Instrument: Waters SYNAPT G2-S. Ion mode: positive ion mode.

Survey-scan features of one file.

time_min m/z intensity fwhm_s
0.12 258.9428 9.6e2 10
0.14 521.3191 1.4e3 11
0.16 250.1171 1.1e3 10
0.16 260.0924 1.1e3 11
0.16 137.1070 9.9e2 9
0.16 160.0350 9.4e2 11
0.17 293.1067 1.5e3 6
0.17 152.9976 1.3e3 8
0.17 150.0270 1.2e3 7
0.17 133.1011 1.2e3 8
0.17 124.0364 9.6e2 8
0.17 387.2400 9.1e2 8
0.17 105.9628 8.5e2 8
0.21 244.9172 1.3e3 6
0.21 719.5201 1.2e3 7
0.21 169.0868 1.1e3 10
0.21 233.1525 1.0e3 7
0.21 264.0808 8.4e2 8
0.23 301.1194 1.3e3 10
0.23 569.3656 1.2e3 6
0.23 457.2737 1.1e3 9
0.23 240.8820 1.0e3 7
0.23 96.0788 1.0e3 4
0.23 224.2088 9.2e2 8
0.23 240.2318 8.9e2 9
0.23 668.6178 8.4e2 6
0.24 293.1761 1.4e3 6
0.24 288.9213 1.1e3 4
0.24 703.5425 1.0e3 10
0.24 207.1371 8.4e2 4
0.24 204.1379 8.1e2 9
0.26 130.9330 1.1e3 8
0.26 211.0641 1.0e3 4
0.26 190.9079 1.0e3 7
0.28 118.0241 1.1e3 11
0.38 460.2665 8.5e3 12
0.38 560.4419 6.0e3 10
0.38 455.1664 5.6e3 13
0.40 437.1918 2.4e5 9
0.40 434.1305 2.7e4 9
0.40 295.1937 2.7e4 12
0.40 368.1589 2.1e4 9
0.40 177.0882 1.9e4 9
0.40 397.2612 1.8e4 12
0.40 1083.3727 1.2e4 13
0.40 487.2702 1.1e4 7
0.40 199.1344 9.0e3 14
0.40 527.2159 8.7e3 13
0.40 495.2649 8.6e3 14
0.40 395.2753 8.3e3 9
0.40 112.0280 8.0e3 13
0.40 543.1912 7.4e3 13
0.40 397.1993 7.1e3 8
0.40 675.2587 7.0e3 13
0.40 1061.3924 6.9e3 9
0.40 389.2715 6.6e3 9
0.40 449.2694 5.8e3 15
0.40 371.2784 5.3e3 6
0.40 722.5014 5.3e3 12
0.40 1005.4243 4.9e3 10
0.40 265.2519 4.9e3 14
0.40 908.3332 4.8e3 9
0.40 425.1915 4.8e3 12
0.40 864.3055 4.6e3 8
0.41 1033.4309 1.8e6 9
0.41 341.3041 1.5e6 12
0.41 313.2728 5.8e5 12
0.41 378.2877 2.1e5 7
0.41 392.1760 1.8e5 9
0.41 364.2720 1.8e5 7
0.41 415.2102 1.6e5 9
0.41 381.2959 1.6e5 12
0.41 370.2988 1.2e5 7
0.41 899.3939 1.1e5 12
0.41 443.2658 1.0e5 13
0.41 637.3030 9.9e4 12
0.41 356.2834 9.1e4 7
0.41 119.0854 7.9e4 9
0.41 412.1487 7.6e4 9
0.41 543.4253 6.8e4 7
0.41 353.2649 6.4e4 12
0.41 765.3575 6.4e4 9
0.41 323.2247 5.9e4 12
0.41 413.2332 5.9e4 7
0.41 557.4409 5.8e4 7
0.41 427.2887 5.7e4 13
0.41 299.2936 4.9e4 9
0.41 350.2565 4.6e4 7
0.41 131.0015 4.6e4 16
0.41 643.2899 4.5e4 9
0.41 165.0697 4.2e4 9
0.41 659.2833 3.7e4 7
0.41 386.2743 3.2e4 7
0.41 535.4365 3.2e4 6
0.41 406.2357 3.0e4 7
0.41 399.2573 3.0e4 12
0.41 529.4096 2.9e4 7
0.41 245.1580 2.9e4 13
0.41 1095.3516 2.8e4 13
0.41 459.2389 2.7e4 9
0.41 369.1676 2.6e4 13
0.41 965.3655 2.5e4 12
0.41 549.4522 2.5e4 7
0.41 271.2625 2.4e4 9
0.41 324.1696 2.3e4 9
0.41 505.2802 2.3e4 7
0.41 342.2678 2.2e4 7
0.41 146.9743 2.1e4 9
0.41 339.1975 2.0e4 7
0.41 399.2940 1.9e4 7
0.41 372.2593 1.9e4 7
0.41 547.2168 1.8e4 12
0.41 327.2884 1.8e4 12
0.41 375.2495 1.8e4 12
0.41 95.0853 1.6e4 12
0.41 581.2397 1.6e4 12
0.41 1030.4070 1.6e4 13
0.41 188.0002 1.5e4 12
0.41 337.1813 1.5e4 7
0.41 876.3084 1.5e4 13
0.41 285.2415 1.4e4 12
0.41 115.0239 1.4e4 15
0.41 499.1625 1.4e4 9
0.41 521.4210 1.3e4 7
0.41 1008.4244 1.3e4 12
0.41 371.2624 1.3e4 9
0.41 207.0708 1.2e4 13
0.41 355.2822 1.2e4 12
0.41 285.2780 1.2e4 12
0.41 239.2365 1.1e4 12
0.41 771.5393 1.1e4 6
0.41 943.3830 1.1e4 12
0.41 380.2228 1.1e4 7
0.41 237.1691 1.1e4 12
0.41 223.0486 1.1e4 13
0.41 304.2839 1.1e4 7
0.41 741.5807 1.1e4 7
0.41 1085.3710 1.1e4 17
0.41 163.0725 1.1e4 12
0.41 743.5082 1.0e4 6
0.41 97.1009 1.0e4 12
0.41 373.2587 1.0e4 7
0.41 801.5726 9.9e3 7
0.41 1075.3934 9.9e3 18
0.41 123.1167 9.4e3 12
0.41 477.2487 9.3e3 7
0.41 207.0988 9.2e3 9
0.41 249.2571 9.1e3 12
0.41 475.3213 8.9e3 12
0.41 278.1087 8.7e3 9
0.41 763.5128 8.7e3 6
0.41 383.2437 8.6e3 13
0.41 713.5498 8.6e3 7
0.41 400.2951 8.6e3 9
0.41 648.2542 8.4e3 9
0.41 525.1784 8.1e3 9
0.41 83.0852 7.9e3 12
0.41 454.2588 7.8e3 7
0.41 1043.3829 7.8e3 13
0.41 739.5903 7.8e3 7
0.41 483.1838 7.8e3 12
0.41 369.2297 7.7e3 12
0.41 562.3973 7.6e3 7
0.41 509.2855 7.4e3 8
0.41 391.2307 7.3e3 11
0.41 979.3457 7.3e3 12
0.41 507.3269 7.0e3 6
0.41 431.2437 7.0e3 7
0.41 423.1668 7.0e3 11
0.41 766.5282 6.8e3 7
0.41 551.3525 6.8e3 6
0.41 463.3017 6.7e3 7
0.41 430.2107 6.7e3 9
0.41 137.1323 6.7e3 12
0.41 533.2351 6.5e3 13
0.41 365.3224 6.5e3 9
0.41 590.4240 6.5e3 12
0.41 244.2627 6.4e3 6
0.41 398.2468 6.4e3 6
0.41 595.3794 6.3e3 6
0.41 250.1566 6.3e3 12
0.41 352.1919 6.3e3 7
0.41 570.3842 6.3e3 7
0.41 283.1503 6.3e3 9
0.41 405.2475 6.2e3 7
0.41 720.2881 6.2e3 7
0.41 85.1009 6.1e3 13
0.41 584.4005 6.0e3 6
0.41 111.1167 6.0e3 12
0.41 639.4050 5.9e3 6
0.41 742.2708 5.8e3 5
0.41 665.5531 5.8e3 6
0.41 223.1534 5.7e3 6
0.41 546.3980 5.7e3 9
0.41 683.4297 5.7e3 6
0.41 257.2471 5.6e3 13
0.41 71.0849 5.5e3 12
0.41 433.2378 5.5e3 14
0.41 696.4332 5.4e3 6
0.41 127.0386 5.4e3 11
0.41 331.2106 5.4e3 7
0.41 580.2271 5.4e3 9
0.41 366.2695 5.3e3 5
0.41 473.3302 5.3e3 7
0.41 653.5006 5.1e3 7
0.41 681.5305 4.8e3 5
0.41 338.1291 4.8e3 12
0.41 183.0803 4.8e3 10
0.41 559.5512 4.8e3 10
0.41 135.0802 4.7e3 13
0.41 403.2124 4.6e3 4
0.41 152.0618 4.6e3 14
0.43 559.2277 6.2e6 9
0.43 1055.4130 2.5e6 14
0.43 515.2381 4.2e5 10
0.43 649.2744 2.4e5 10
0.43 264.1489 1.5e5 9
0.43 451.1706 1.1e5 10
0.43 1067.3462 9.9e4 13
0.43 997.3957 8.6e4 13
0.43 181.1011 8.4e4 9
0.43 621.3081 8.0e4 10
0.43 384.2056 6.3e4 9
0.43 338.3405 4.9e4 10
0.43 1047.4099 4.9e4 12
0.43 471.2484 4.5e4 9
0.43 724.2558 4.3e4 10
0.43 385.2052 4.2e4 9
0.43 443.2415 3.5e4 9
0.43 91.0539 3.1e4 9
0.43 1027.4059 3.0e4 13
0.43 166.0768 3.0e4 9
0.43 369.3353 2.9e4 13
0.43 518.1901 2.8e4 12
0.43 534.2215 2.8e4 12
0.43 267.2675 2.8e4 12
0.43 403.2784 2.7e4 13
0.43 261.1268 2.6e4 13
0.43 271.1475 2.6e4 13
0.43 379.1738 2.2e4 9
0.43 560.2684 2.0e4 9
0.43 605.2853 2.0e4 9
0.43 918.2620 1.9e4 12
0.43 294.1591 1.8e4 9
0.43 179.0849 1.7e4 12
0.43 573.2073 1.7e4 13
0.43 407.1811 1.6e4 12
0.43 335.1845 1.6e4 9
0.43 925.3733 1.5e4 13
0.43 354.1951 1.5e4 9
0.43 307.1321 1.4e4 9
0.43 565.2454 1.4e4 10
0.43 308.1376 1.3e4 10
0.43 428.1952 1.3e4 9
0.43 109.1010 1.2e4 12
0.43 469.1809 1.2e4 12
0.43 449.2101 1.1e4 9
0.43 475.2081 1.1e4 13
0.43 989.4407 1.1e4 9
0.43 431.2090 1.1e4 12
0.43 367.1526 1.1e4 12
0.43 532.2057 1.1e4 9
0.43 156.0503 1.0e4 13
0.43 193.1008 1.0e4 12
0.43 575.2214 1.0e4 12
0.43 178.0774 1.0e4 13
0.43 81.0696 9.7e3 12
0.43 112.9909 9.4e3 16
0.43 511.2422 9.1e3 14
0.43 231.1423 8.7e3 10
0.43 401.2867 8.6e3 12
0.43 517.2061 8.4e3 7
0.43 560.4292 8.0e3 7
0.43 309.1482 7.9e3 9
0.43 992.3946 7.9e3 9
0.43 172.0865 7.7e3 9
0.43 499.1916 7.3e3 14
0.43 517.2812 7.3e3 9
0.43 133.0644 7.2e3 12
0.43 243.1167 7.0e3 10
0.43 289.1216 6.9e3 12
0.43 311.1658 6.9e3 12
0.43 325.1428 6.8e3 9
0.43 417.2599 6.7e3 13
0.43 321.3139 6.7e3 12
0.43 509.1832 6.6e3 10
0.43 1117.3834 6.5e3 9
0.43 711.5589 6.4e3 6
0.43 560.2949 6.4e3 10
0.43 560.3877 6.3e3 6
0.43 634.4501 6.3e3 12
0.43 253.1431 6.3e3 7
0.43 465.2479 6.2e3 10
0.43 141.0698 6.0e3 13
0.43 380.2852 6.0e3 7
0.43 678.4751 5.9e3 12
0.43 554.4089 5.8e3 4
0.43 291.0853 5.6e3 11
0.43 397.1780 5.5e3 12
0.43 777.3572 5.3e3 6
0.43 138.0399 5.2e3 16
0.43 637.5227 5.1e3 6
0.43 1056.4914 5.1e3 12
0.43 128.0619 4.9e3 13
0.43 339.2885 4.8e3 7
0.43 785.5955 4.8e3 6
0.43 560.4730 4.8e3 11
0.43 163.0544 4.7e3 10
0.43 143.0852 4.7e3 10
0.43 411.2386 4.6e3 5
0.43 568.4260 4.5e3 6
0.45 1071.3869 3.1e5 19
0.45 1069.3937 4.3e4 14
0.45 1013.3729 3.0e4 15
0.45 487.2322 2.4e4 13
0.45 531.2216 2.0e4 13
0.45 560.1985 1.4e4 9
0.45 806.5044 1.3e4 14
0.45 1039.4380 1.1e4 14
0.45 474.2002 1.1e4 10
0.45 587.2223 1.0e4 10
0.45 791.5425 8.7e3 7
0.45 995.3803 8.3e3 13
0.45 277.1063 8.1e3 13
0.45 1084.3727 8.1e3 13
0.45 171.0800 7.0e3 9
0.45 153.0695 7.0e3 9
0.45 467.2010 5.9e3 5
0.45 557.2119 4.6e3 13
0.45 529.2125 4.5e3 6
0.45 481.2202 4.4e3 5
0.45 129.0695 4.2e3 10
0.47 219.1740 4.5e4 13
0.47 693.2642 9.5e3 14
0.47 1011.3680 7.4e3 14
0.54 567.2609 8.1e3 15
0.54 1084.3938 2.8e3 5
0.55 822.4790 1.5e4 16
0.55 753.3108 1.1e4 12
0.55 751.3025 9.4e3 14
0.55 659.2629 6.7e3 16
0.55 1189.4514 3.8e3 6
0.55 553.3872 3.0e3 4
0.57 708.2608 4.2e4 17
0.57 663.4509 1.5e4 22
0.57 685.4326 8.4e3 19
0.57 605.3123 8.0e3 16
0.57 417.1572 5.0e3 14
0.57 765.1324 4.8e3 12
0.59 767.1311 6.2e3 15
0.59 755.3171 3.6e3 12
0.60 794.3443 4.5e3 15
0.60 607.3883 4.4e3 15
0.60 1181.6394 1.7e3 11
0.62 686.4354 4.2e3 14
0.62 701.4061 3.5e3 20
0.62 798.3546 1.7e3 11
0.64 754.3176 3.7e3 14
0.64 365.2675 1.6e3 6
0.69 605.3477 1.2e3 13
0.71 205.1582 1.1e3 6
0.72 323.2060 1.3e3 13
0.74 365.2648 1.6e3 8
0.76 218.1055 1.2e3 9
0.76 216.9103 1.0e3 9
0.78 265.1787 1.3e3 8
0.78 175.1484 1.1e3 5
0.79 252.9060 1.2e3 9
0.86 1014.3632 1.6e3 10
0.88 317.1498 1.2e3 7
